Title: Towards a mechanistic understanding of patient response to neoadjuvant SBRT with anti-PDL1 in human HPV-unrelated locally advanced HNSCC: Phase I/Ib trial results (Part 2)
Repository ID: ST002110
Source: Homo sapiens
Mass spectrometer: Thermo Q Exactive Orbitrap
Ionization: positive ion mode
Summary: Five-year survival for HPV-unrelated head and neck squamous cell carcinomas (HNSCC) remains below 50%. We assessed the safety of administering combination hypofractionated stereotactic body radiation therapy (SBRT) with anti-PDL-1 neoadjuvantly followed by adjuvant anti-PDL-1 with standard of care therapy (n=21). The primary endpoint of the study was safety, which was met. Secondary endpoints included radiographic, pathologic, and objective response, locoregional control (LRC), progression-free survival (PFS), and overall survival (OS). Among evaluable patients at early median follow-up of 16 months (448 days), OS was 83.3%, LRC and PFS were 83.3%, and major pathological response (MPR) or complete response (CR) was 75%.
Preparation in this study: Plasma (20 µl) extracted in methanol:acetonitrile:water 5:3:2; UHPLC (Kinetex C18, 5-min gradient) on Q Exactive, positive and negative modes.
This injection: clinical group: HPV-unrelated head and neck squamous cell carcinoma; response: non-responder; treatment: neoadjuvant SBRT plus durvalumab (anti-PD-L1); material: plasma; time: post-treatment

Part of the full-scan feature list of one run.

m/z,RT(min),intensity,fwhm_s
230.982,0.05,2.5e4,14
189.997,0.05,1.9e4,16
197.117,0.05,1.8e4,4
307.889,0.06,2.5e4,5
101.079,0.06,2.0e4,13
99.014,0.07,6.6e4,12
125.038,0.07,1.9e4,4
70.013,0.07,2.4e4,3
298.894,0.07,2.2e4,29
99.092,0.08,2.5e4,30
122.096,0.08,2.3e4,18
213.023,0.08,2.3e4,29
138.480,0.08,2.2e4,3
202.011,0.08,2.1e4,19
129.139,0.08,1.9e4,5
85.040,0.09,1.9e4,9
156.997,0.09,2.5e4,5
270.899,0.09,2.1e4,4
103.131,0.09,2.0e4,4
87.100,0.09,1.9e4,4
243.985,0.10,2.0e4,6
84.960,0.10,1.9e4,7
101.012,0.10,2.4e4,6
83.037,0.10,2.1e4,13
326.936,0.10,1.9e4,2
151.937,0.10,1.6e4,5
153.998,0.11,2.3e4,3
201.991,0.11,2.0e4,6
110.522,0.13,6.7e4,3
116.524,0.13,2.4e4,7
184.961,0.13,2.2e4,6
125.060,0.13,1.9e4,3
214.987,0.13,1.8e4,3
87.004,0.14,2.0e4,4
166.943,0.14,2.0e4,5
270.899,0.14,1.8e4,11
118.065,0.14,1.8e4,6
176.927,0.14,1.6e4,2
70.492,0.14,1.7e4,3
253.070,0.15,2.6e4,8
354.011,0.15,2.0e4,10
135.117,0.15,1.6e4,5
101.011,0.18,2.4e4,2
129.053,0.18,2.3e4,4
199.001,0.18,2.2e4,23
70.013,0.18,2.2e4,15
91.050,0.18,2.0e4,3
164.995,0.18,1.7e4,5
156.102,0.18,1.7e4,3
160.097,0.18,1.5e4,4
138.480,0.19,1.9e4,3
111.080,0.19,1.9e4,10
135.080,0.19,1.7e4,3
87.100,0.19,1.6e4,6
129.091,0.19,1.6e4,9
110.522,0.19,7.6e4,4
91.027,0.19,2.0e4,6
147.113,0.19,1.8e4,4
159.084,0.19,1.8e4,7
159.965,0.19,1.8e4,3
168.123,0.19,1.8e4,3
200.012,0.19,1.8e4,6
205.107,0.19,1.7e4,5
197.153,0.19,1.6e4,3
129.139,0.19,1.5e4,3
101.011,0.20,2.3e4,3
119.014,0.20,2.3e4,2
211.131,0.20,2.1e4,7
97.969,0.20,1.9e4,16
115.039,0.21,1.9e4,11
154.936,0.21,1.8e4,3
129.054,0.22,2.6e4,7
180.950,0.22,2.4e4,14
166.943,0.22,2.3e4,4
307.889,0.22,2.3e4,9
206.988,0.22,2.1e4,22
176.927,0.22,2.0e4,7
110.060,0.22,1.9e4,6
322.949,0.22,1.7e4,6
214.987,0.22,1.7e4,6
163.998,0.22,1.6e4,5
151.937,0.22,1.6e4,3
209.028,0.22,2.3e4,18
200.991,0.22,2.2e4,13
87.004,0.22,2.1e4,12
183.138,0.22,1.7e4,3
142.962,0.22,1.5e4,2
132.035,0.23,2.3e4,20
185.153,0.24,2.2e4,28
197.117,0.24,2.2e4,9
201.991,0.24,2.1e4,6
271.226,0.24,1.7e4,4
200.018,0.24,1.6e4,4
138.480,0.26,2.3e4,4
101.011,0.26,2.1e4,2
157.994,0.26,2.9e4,5
135.117,0.26,2.0e4,8
100.112,0.28,1.9e4,9
173.117,0.28,1.7e4,9
156.997,0.28,2.5e4,4
101.012,0.28,2.4e4,7
125.038,0.28,2.3e4,10
207.985,0.28,2.1e4,9
84.960,0.28,1.8e4,2
211.131,0.29,2.1e4,16
118.065,0.29,1.8e4,7
264.127,0.30,1.6e4,4
112.520,0.31,6.5e4,16
86.084,0.31,2.5e4,15
129.054,0.31,2.5e4,6
164.006,0.31,2.1e4,17
195.138,0.31,2.0e4,23
230.982,0.31,1.9e4,5
168.016,0.31,1.7e4,2
147.076,0.31,1.7e4,5
234.170,0.32,2.2e4,24
326.937,0.32,1.7e4,3
160.097,0.32,1.6e4,6
172.018,0.32,2.4e4,24
127.112,0.32,1.9e4,9
213.185,0.32,1.9e4,16
137.132,0.32,1.7e4,4
241.216,0.33,2.1e4,15
135.080,0.33,1.9e4,4
145.980,0.33,1.9e4,7
209.153,0.33,1.8e4,14
165.091,0.33,1.8e4,7
133.927,0.33,1.8e4,3
159.964,0.33,2.0e4,7
99.014,0.35,7.0e4,13
83.536,0.35,2.3e4,11
250.147,0.35,2.2e4,16
138.480,0.35,1.9e4,2
173.117,0.35,1.9e4,13
91.027,0.37,2.0e4,5
146.961,0.38,2.4e4,23
189.997,0.38,2.1e4,4
159.965,0.38,2.0e4,3
153.998,0.38,1.8e4,4
121.966,0.39,1.8e4,10
297.897,0.39,2.6e4,11
182.947,0.39,2.6e4,4
337.014,0.39,2.2e4,25
217.959,0.39,2.1e4,2
156.102,0.39,2.0e4,3
135.101,0.39,2.0e4,22
176.927,0.39,1.9e4,3
326.936,0.39,1.8e4,9
354.012,0.39,1.8e4,5
125.060,0.39,1.8e4,4
159.083,0.39,1.7e4,7
163.998,0.39,1.6e4,9
101.011,0.40,2.0e4,3
118.978,0.40,1.5e4,3
86.079,0.40,2.3e4,17
126.128,0.40,2.2e4,10
187.931,0.40,2.0e4,2
115.039,0.40,1.9e4,8
132.065,0.41,2.2e4,12
134.081,0.41,2.1e4,17
145.980,0.41,1.7e4,5
160.097,0.42,1.9e4,5
139.039,0.42,1.5e4,3
172.169,0.42,1.4e4,2
155.002,0.43,2.5e4,17
129.091,0.43,1.7e4,2
270.899,0.44,1.9e4,7
125.060,0.44,1.7e4,8
173.078,0.45,1.9e4,3
202.012,0.45,1.7e4,7
111.080,0.46,1.7e4,7
118.065,0.46,1.6e4,4
87.004,0.46,1.7e4,7
181.993,0.48,1.6e4,5
129.054,0.48,2.6e4,2
253.070,0.48,2.4e4,15
159.006,0.48,2.4e4,5
230.982,0.48,2.4e4,10
209.028,0.48,2.2e4,12
171.138,0.48,2.2e4,28
213.185,0.48,2.0e4,5
121.966,0.48,1.9e4,4
84.959,0.48,1.8e4,10
138.480,0.48,1.8e4,3
99.014,0.49,5.0e4,3
135.117,0.49,2.3e4,8
200.012,0.49,2.1e4,13
111.044,0.49,2.1e4,13
188.997,0.49,2.0e4,7
127.112,0.49,1.9e4,12
193.159,0.49,1.9e4,6
72.937,0.49,1.9e4,3
121.971,0.49,1.9e4,11
159.083,0.49,1.8e4,5
110.060,0.49,1.7e4,10
136.022,0.49,1.7e4,3
193.034,0.49,2.3e4,5
89.107,0.49,1.9e4,16
147.076,0.49,1.8e4,3
91.054,0.49,1.8e4,3
99.014,0.51,5.7e4,2
201.972,0.51,2.6e4,12
101.011,0.51,2.2e4,6
254.050,0.51,2.1e4,8
217.959,0.51,2.0e4,5
176.927,0.51,2.0e4,4
96.515,0.51,1.5e4,3
91.050,0.51,2.2e4,20
133.930,0.52,5.2e4,3
200.991,0.52,2.5e4,5
173.081,0.52,2.0e4,8
116.082,0.52,2.0e4,11
76.076,0.52,1.7e4,7
354.012,0.52,1.7e4,2
157.994,0.53,2.8e4,4
156.997,0.53,2.3e4,2
97.065,0.53,2.3e4,3
172.018,0.53,1.9e4,3
183.138,0.53,1.8e4,3
100.112,0.53,1.7e4,2
201.976,0.53,2.5e4,16
151.075,0.54,2.2e4,25
112.076,0.54,2.0e4,5
241.216,0.54,2.0e4,4
126.055,0.55,2.4e4,18
123.117,0.55,2.2e4,25
180.950,0.56,2.7e5,1
182.947,0.56,2.5e5,1
167.963,0.56,1.6e5,1
110.522,0.56,9.6e4,6
171.959,0.56,8.6e4,1
151.950,0.56,3.4e5,1
153.948,0.56,2.1e5,1
89.507,0.57,2.8e5,2
271.916,0.57,2.5e5,2
84.011,0.57,2.4e5,1
276.913,0.57,1.5e5,1
312.942,0.57,1.5e5,2
117.954,0.57,1.2e5,3
340.997,0.57,1.1e5,2
288.938,0.57,2.6e5,3
315.941,0.57,2.3e5,3
260.924,0.57,1.6e5,3
174.991,0.57,1.6e5,3
279.924,0.58,2.7e5,3
158.981,0.58,2.3e5,3
136.008,0.58,2.1e5,3
142.007,0.58,1.8e5,3
105.021,0.58,1.5e5,2
174.995,0.58,9.5e4,2
89.545,0.58,2.0e5,3
251.929,0.58,2.0e5,3
198.010,0.59,2.7e5,3
256.984,0.59,2.5e5,2
263.946,0.59,2.0e5,2
197.040,0.59,1.9e5,3
161.014,0.59,1.8e5,2
235.952,0.59,1.7e5,2
155.013,0.59,1.6e5,3
86.992,0.59,1.6e5,2
260.935,0.59,1.3e5,2
211.039,0.59,1.3e5,3
325.019,0.59,1.2e5,2
195.061,0.59,1.2e5,2
416.899,0.59,1.1e5,2
183.098,0.59,1.0e5,1
448.826,0.59,9.5e4,2
225.029,0.59,9.2e4,2
212.032,0.59,8.7e4,3
92.043,0.60,3.3e5,1
442.878,0.60,3.2e5,2
247.912,0.60,3.2e5,2
92.024,0.60,2.9e5,2
170.041,0.60,2.8e5,2
181.028,0.60,2.8e5,3
117.990,0.60,2.7e5,3
218.984,0.60,2.7e5,2
249.945,0.60,2.7e5,2
186.018,0.60,2.6e5,3
115.028,0.60,2.6e5,2
216.018,0.60,2.4e5,3
394.973,0.60,2.3e5,2
483.904,0.60,2.2e5,2
274.914,0.60,2.1e5,3
139.527,0.60,2.0e5,1
302.003,0.60,2.0e5,2
387.935,0.60,1.9e5,2
258.943,0.60,1.9e5,3
92.541,0.60,1.8e5,2
133.968,0.60,1.8e5,3
188.023,0.60,1.8e5,2
489.853,0.60,1.7e5,2
439.932,0.60,1.7e5,1
341.931,0.60,1.7e5,3
65.011,0.60,1.6e5,2
231.934,0.60,1.6e5,2
244.085,0.60,1.5e5,3
127.003,0.60,1.5e5,3
299.963,0.60,1.5e5,2
95.542,0.60,1.3e5,2
177.007,0.60,1.3e5,3
68.982,0.60,1.3e5,2
244.946,0.60,1.2e5,2
92.040,0.60,1.2e5,2
202.038,0.60,1.2e5,2
460.854,0.60,1.2e5,3
177.051,0.60,1.1e5,2
297.955,0.60,1.0e5,2
265.923,0.60,9.7e4,3
140.002,0.60,3.2e5,2
138.511,0.60,2.4e5,3
218.948,0.60,2.3e5,3
243.959,0.60,2.1e5,2
158.049,0.60,2.0e5,3
134.991,0.60,2.0e5,2
159.024,0.60,1.8e5,3
142.071,0.60,1.6e5,2
133.976,0.60,1.6e5,3
101.053,0.60,1.6e5,3
106.023,0.60,1.2e5,3
396.885,0.61,3.2e5,1
115.087,0.61,3.2e5,3
101.528,0.61,3.1e5,4
80.988,0.61,3.0e5,2
126.983,0.61,2.9e5,3
231.065,0.61,2.6e5,2
91.528,0.61,2.5e5,2
437.911,0.61,2.4e5,2
175.003,0.61,2.3e5,2
80.016,0.61,2.3e5,2
70.511,0.61,2.0e5,2
218.910,0.61,2.0e5,2
203.059,0.61,1.9e5,2
236.921,0.61,1.8e5,2
241.015,0.61,1.6e5,1
71.011,0.61,1.5e5,3
85.515,0.61,1.5e5,2
130.966,0.61,1.5e5,2
117.022,0.61,1.5e5,3
74.975,0.61,1.4e5,3
88.953,0.61,1.4e5,3
93.015,0.61,3.3e5,2
93.024,0.61,2.8e5,3
111.549,0.61,2.5e5,2
300.915,0.61,2.5e5,1
104.532,0.61,2.2e5,3
284.937,0.61,2.1e5,2
111.537,0.61,2.1e5,4
177.996,0.61,2.1e5,1
103.532,0.61,1.6e5,2
140.015,0.61,1.3e5,3
134.012,0.61,1.1e5,3
88.525,0.61,9.7e4,2
113.035,0.62,3.3e5,3
606.864,0.62,3.0e5,1
366.866,0.62,2.9e5,1
278.893,0.62,2.4e5,3
173.078,0.62,1.9e5,3
253.047,0.62,1.6e5,1
206.954,0.62,1.4e5,1
161.128,0.62,3.1e5,3
544.893,0.62,3.1e5,2
612.881,0.62,2.7e5,1
320.869,0.62,2.7e5,2
274.941,0.62,2.7e5,2
306.893,0.62,2.3e5,2
224.927,0.62,2.1e5,2
456.844,0.62,1.7e5,1
748.855,0.62,1.6e5,1
110.071,0.62,1.2e5,3
321.034,0.62,1.2e5,1
100.529,0.62,8.9e4,3
848.794,0.63,3.2e5,1
968.794,0.63,1.8e5,1
524.831,0.63,1.6e5,1
680.868,0.63,1.6e5,1
255.120,0.63,1.3e5,3
313.035,0.63,3.3e5,2
155.079,0.63,2.9e5,3
336.015,0.63,2.7e5,2
616.855,0.63,2.4e5,1
531.013,0.63,1.9e5,1
201.088,0.63,1.9e5,3
245.048,0.63,1.4e5,1
317.115,0.63,1.3e5,3
608.868,0.64,3.4e5,1
263.013,0.64,3.2e5,2
668.868,0.64,2.9e5,1
464.859,0.64,2.8e5,1
396.871,0.64,2.8e5,1
410.847,0.64,2.5e5,1
600.881,0.64,2.4e5,1
197.101,0.64,2.2e5,3
214.057,0.64,1.9e5,3
532.846,0.64,1.8e5,1
216.014,0.64,1.7e5,2
306.976,0.64,1.6e5,2
600.834,0.64,1.5e5,1
205.154,0.64,1.4e5,2
268.027,0.64,1.3e5,1
